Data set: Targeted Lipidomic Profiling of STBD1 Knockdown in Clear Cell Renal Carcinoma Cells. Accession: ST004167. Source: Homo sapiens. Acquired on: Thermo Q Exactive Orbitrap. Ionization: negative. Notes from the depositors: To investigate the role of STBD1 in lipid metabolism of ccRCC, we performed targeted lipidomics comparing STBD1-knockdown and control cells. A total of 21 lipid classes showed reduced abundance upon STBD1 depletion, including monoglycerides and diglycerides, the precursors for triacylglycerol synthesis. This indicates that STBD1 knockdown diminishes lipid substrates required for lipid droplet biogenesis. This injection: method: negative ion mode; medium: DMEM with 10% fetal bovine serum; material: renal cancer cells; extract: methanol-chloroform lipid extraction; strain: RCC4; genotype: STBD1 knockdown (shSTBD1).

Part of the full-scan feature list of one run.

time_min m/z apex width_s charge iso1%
11.93 871.663 1.6e6 6 1 55
11.93 638.573 1.3e6 6 1 44
11.93 968.650 1.0e6 6 1 71
11.93 628.545 6.2e5 8 1 36
11.93 990.648 6.1e5 6 1 61
11.93 808.668 5.3e5 6 1 56
11.93 992.726 3.9e5 8 1 66
11.93 912.632 3.1e5 8 1 67
11.93 890.592 3.0e5 6 1 47
11.93 752.551 2.4e5 10 1 65
11.93 888.594 2.1e5 8 1 85
11.93 893.684 1.8e5 6 1 70
11.99 828.658 9.7e6 7 1 52
11.99 818.629 3.2e6 8 1 51
11.99 896.645 1.7e6 7 1 51
11.99 772.587 9.9e5 13 1 46
11.99 798.603 7.7e5 15 1 54
11.99 942.634 6.3e5 7 1 65
11.99 964.632 4.1e5 7 1 48
11.99 782.652 2.6e5 7 1 65
11.99 864.577 2.3e5 7 1 49
11.99 866.589 2.0e5 13 1 40
11.99 886.615 1.9e5 8 1 63
11.99 862.578 1.7e5 6 1 46
12.01 690.605 2.4e6 8 1 46
12.01 707.595 6.7e5 8 1 46
12.01 804.581 5.0e5 8 1 61
12.01 840.574 1.8e5 11 1 45
12.01 758.592 1.7e5 8 1 57
12.04 680.576 1.4e6 8 1 56
12.07 859.692 8.2e5 11 1 52
12.07 664.589 7.5e5 7 1 46
12.07 654.561 5.6e5 8 - -
12.07 927.679 2.0e5 11 1 55
12.07 656.558 1.8e5 8 1 48
12.10 1004.726 2.0e5 6 1 60
12.12 833.677 1.9e5 11 1 51
12.29 666.605 2.5e5 8 1 52
12.29 656.577 1.8e5 8 - -
12.32 856.689 5.8e6 7 1 54
12.32 846.660 2.4e6 7 1 64
12.32 1180.795 2.3e6 7 1 67
12.32 924.677 1.2e6 7 1 60
12.32 873.679 9.2e5 7 1 50
12.32 1248.781 6.8e5 7 1 64
12.32 970.666 6.1e5 7 1 60
12.32 640.589 4.6e5 7 1 38
12.32 1170.766 3.7e5 7 1 69
12.32 630.560 2.9e5 7 1 41
12.32 1316.769 2.5e5 7 1 65
12.32 992.664 2.3e5 7 1 53
12.32 657.580 2.1e5 7 1 41
12.32 892.608 1.9e5 7 1 50
12.32 914.647 1.7e5 7 1 65
12.32 810.683 1.7e5 7 1 47
12.37 830.674 3.2e6 6 1 53
12.37 820.645 1.4e6 6 1 51
12.37 898.661 6.9e5 6 1 54
12.37 944.650 2.8e5 6 1 70
12.37 710.632 1.7e5 8 1 42
12.37 966.649 1.7e5 6 1 62
12.42 678.605 6.3e5 8 1 48
12.42 668.577 5.6e5 8 1 49
12.42 695.595 2.3e5 8 1 46
12.45 868.690 4.3e5 6 1 58
12.45 858.659 2.4e5 6 - -
12.53 842.674 1.3e6 8 1 54
12.53 832.645 6.5e5 7 1 51
12.53 874.701 3.0e5 8 1 65
12.53 910.661 2.4e5 7 1 61
12.53 1044.757 1.7e5 7 1 60
12.56 756.592 5.5e5 12 1 47
12.61 1018.742 4.2e6 7 1 61
12.61 1086.729 1.3e6 7 1 65
12.61 1008.713 8.2e5 7 1 64
12.61 1154.717 4.3e5 7 1 65
12.61 972.736 3.3e5 8 1 74
12.61 1076.700 2.4e5 7 1 59
12.61 678.605 1.7e5 8 1 44
12.70 1182.811 2.9e5 8 1 70
12.72 685.544 3.6e5 8 1 41
12.72 758.608 2.5e5 11 1 50
12.81 859.694 1.1e6 23 1 51
12.81 680.621 2.1e5 8 - -
12.81 711.560 2.0e5 8 1 43
12.83 927.681 2.8e5 23 1 59
12.86 914.687 1.7e5 18 1 58
12.89 844.689 3.5e5 8 1 55
12.97 692.620 1.7e7 6 1 48
12.97 682.591 8.1e6 8 1 49
12.97 709.611 2.6e6 8 1 48
12.97 806.598 1.9e6 6 1 56
12.97 882.705 1.0e6 6 1 58
12.97 726.541 7.8e5 8 1 46
12.97 1020.757 6.9e5 8 1 64
12.97 760.608 6.5e5 8 1 50
12.97 646.615 3.5e5 6 1 58
12.97 872.676 2.8e5 8 - -
12.97 1088.744 2.2e5 8 1 64
13.00 826.634 7.1e5 10 1 55
13.00 520.911 3.0e5 130 - -
13.02 666.605 7.3e6 6 1 45
13.02 656.576 2.5e6 8 1 48
13.02 780.582 9.1e5 8 1 51
13.02 734.593 3.4e5 8 1 42
13.02 702.523 2.5e5 8 1 41
13.02 700.525 2.2e5 8 - -
13.02 242.943 1.9e5 11 - -
13.02 620.599 1.7e5 8 - -
13.02 983.638 1.7e5 5 - -
13.05 856.689 2.6e7 6 1 54
13.05 846.660 5.5e6 10 1 54
13.05 924.676 4.4e6 6 1 55
13.05 873.679 1.9e6 8 1 53
13.05 970.666 1.1e6 8 1 72
13.05 992.664 1.0e6 8 1 65
13.05 810.683 8.1e5 6 1 50
13.05 316.948 5.2e5 15 1 7
13.05 293.176 4.9e5 11 1 23
13.05 248.960 4.7e5 13 1 7
13.05 452.923 4.7e5 15 - -
13.05 914.647 4.7e5 10 1 57
13.05 384.936 4.5e5 13 1 7
13.05 890.609 3.3e5 8 1 52
13.05 895.698 2.0e5 6 - -
13.05 1060.651 1.8e5 6 1 50
13.08 800.618 9.1e5 10 1 54
13.08 378.919 1.9e5 15 - -
13.08 718.638 1.7e5 6 1 69
13.16 682.592 2.0e6 8 - -
13.16 709.611 7.7e5 8 - -
13.16 806.598 4.7e5 8 - -
13.16 726.542 2.4e5 8 - -
13.32 884.721 2.8e5 7 1 58
13.35 694.636 2.7e6 8 1 48
13.35 684.608 2.1e6 8 1 51
13.35 711.627 7.9e5 8 1 46
13.35 808.614 7.1e5 8 1 56
13.35 728.558 2.8e5 8 1 50
13.40 858.705 4.9e6 7 1 54
13.40 848.676 2.0e6 7 1 53
13.40 668.621 1.5e6 7 1 44
13.40 926.692 1.0e6 7 1 58
13.40 658.592 9.9e5 7 1 44
13.40 875.695 5.6e5 7 1 55
13.40 782.598 3.8e5 7 1 61
13.40 972.682 3.2e5 7 1 74
13.40 994.679 2.7e5 7 1 65
13.40 916.663 1.8e5 7 1 59
13.40 812.698 1.7e5 7 1 36
13.43 588.899 1.9e5 164 1 11
13.46 706.637 3.9e5 8 1 47
13.46 696.608 3.1e5 8 - -
13.54 680.621 1.1e6 8 1 47
13.54 670.592 9.4e5 8 1 47
13.54 870.705 4.0e5 7 1 65
13.54 697.611 3.8e5 10 1 41
13.54 794.598 2.3e5 8 1 54
13.54 860.675 2.2e5 7 1 57
13.90 682.637 2.2e5 7 1 43
13.90 672.608 1.8e5 7 1 44
13.95 720.652 9.2e5 8 1 44
13.95 710.623 8.1e5 7 - -
13.95 737.642 3.3e5 7 - -
13.95 834.629 2.1e5 7 1 73
14.01 874.691 3.0e5 8 1 70
14.03 884.720 8.3e5 6 1 51
14.03 793.553 2.1e5 8 1 41
14.03 952.706 1.9e5 6 1 54
14.06 694.636 1.8e7 8 1 49
14.06 684.607 8.7e6 8 1 50
14.06 711.626 2.6e6 8 1 48
14.06 808.614 1.6e6 8 1 67
14.06 828.650 1.5e6 8 1 57
14.06 728.557 8.3e5 8 1 45
14.06 762.623 5.5e5 8 1 54
14.06 896.637 3.4e5 10 1 56
14.06 648.630 3.2e5 8 1 58
14.06 783.524 2.2e5 8 1 46
14.06 964.624 1.7e5 10 1 61
14.31 712.640 2.0e5 8 - -
14.31 722.669 1.9e5 10 1 59
14.36 886.737 1.7e5 6 1 63
14.39 696.652 3.2e6 6 1 45
14.39 686.623 2.2e6 8 1 50
14.39 713.642 9.0e5 8 1 48
14.39 810.630 7.3e5 8 1 61
14.39 730.573 3.3e5 8 1 53
14.52 708.652 3.4e5 7 1 52
14.52 698.624 3.2e5 7 1 44
14.88 856.681 2.0e5 8 1 55
14.94 722.668 6.4e5 8 1 48
14.94 712.639 5.8e5 8 1 51
14.94 739.658 2.2e5 8 1 43
15.16 724.683 2.1e5 7 1 50
15.16 714.655 1.7e5 7 1 58
15.54 1425.981 1.9e5 10 1 90
15.57 1451.996 1.8e5 10 1 92
15.84 1454.012 3.5e5 10 1 90
15.84 1427.996 3.0e5 10 1 92
